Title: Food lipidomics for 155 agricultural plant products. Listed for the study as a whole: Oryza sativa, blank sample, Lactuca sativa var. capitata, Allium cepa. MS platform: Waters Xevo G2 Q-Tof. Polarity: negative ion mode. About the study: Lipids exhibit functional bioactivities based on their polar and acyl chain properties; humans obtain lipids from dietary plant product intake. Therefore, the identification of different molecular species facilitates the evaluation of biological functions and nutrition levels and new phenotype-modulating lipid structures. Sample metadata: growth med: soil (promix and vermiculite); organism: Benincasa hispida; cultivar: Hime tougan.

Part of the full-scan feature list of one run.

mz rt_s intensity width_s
143.866 2 2.4e2 1
220.846 3 2.7e2 2
121.043 3 2.9e2 1
161.852 3 2.2e2 2
243.897 4 3.5e2 2
144.877 4 2.3e2 2
109.041 4 6.7e2 7
261.895 5 3.7e2 3
299.869 5 2.6e2 4
224.829 5 2.0e2 2
100.935 5 6.0e2 2
134.863 5 3.5e2 2
107.026 5 2.5e2 2
145.047 6 3.1e2 2
341.050 6 4.4e2 2
178.977 6 3.8e2 4
256.955 6 2.1e2 2
187.863 7 3.5e2 2
134.040 7 2.1e2 3
141.867 7 4.3e2 2
164.838 7 2.5e2 2
168.898 7 3.0e2 2
102.949 7 2.4e2 3
134.868 7 2.0e2 1
206.976 8 3.3e2 2
263.893 8 2.0e2 3
221.840 8 7.6e2 3
142.886 8 2.4e2 2
189.857 8 2.9e2 4
303.939 9 4.5e2 5
195.812 9 6.1e2 1
320.720 9 3.4e2 3
123.057 9 2.4e2 2
158.040 9 2.0e2 2
180.841 9 7.2e2 6
210.953 10 4.6e2 4
160.844 10 4.2e2 1
136.051 10 2.0e2 4
322.715 10 4.5e2 2
168.886 10 2.9e2 4
109.043 10 2.2e2 2
187.861 11 3.6e2 4
199.805 11 4.8e2 2
320.715 11 3.5e2 4
134.865 11 3.1e2 5
197.807 12 6.5e2 2
162.838 12 3.6e2 4
223.847 12 2.0e2 2
261.893 12 5.4e2 2
255.823 12 4.4e2 7
180.839 13 5.3e2 1
125.875 13 3.3e2 2
114.989 14 5.0e2 3
162.940 14 2.8e2 4
113.026 15 2.5e2 4
122.036 15 2.1e2 9
271.083 16 7.0e2 4
133.051 16 6.4e2 6
409.070 16 5.6e2 7
595.164 16 4.8e2 9
134.036 16 4.6e2 9
125.025 16 2.1e2 7
129.019 17 5.6e2 5
503.130 18 2.7e2 8
681.170 20 5.4e2 8
144.922 20 4.1e2 4
402.067 21 2.6e2 8
180.840 22 7.7e2 6
440.007 22 5.2e2 11
138.018 23 2.5e2 8
432.985 23 2.3e2 4
322.714 23 2.1e2 3
134.865 25 5.5e2 3
102.949 25 4.5e2 4
441.013 25 4.0e2 4
206.970 25 4.1e2 5
132.867 25 3.3e2 10
106.043 25 2.1e2 7
187.863 27 3.8e2 8
187.858 27 3.0e2 5
141.866 27 2.5e2 2
466.963 28 4.1e2 3
322.722 28 3.5e2 3
210.948 28 2.5e2 5
430.989 28 2.5e2 4
195.813 28 5.6e2 2
211.135 29 4.0e2 5
261.895 29 2.1e2 3
501.935 30 3.4e2 4
137.009 30 3.2e2 9
255.821 31 6.0e2 3
320.719 31 2.4e2 4
466.958 31 3.1e2 3
158.980 31 2.8e2 2
211.092 31 2.7e2 2
501.925 31 2.8e2 2
178.980 31 2.6e2 4
144.923 31 2.5e2 1
492.966 31 2.3e2 2
305.943 31 3.0e2 2
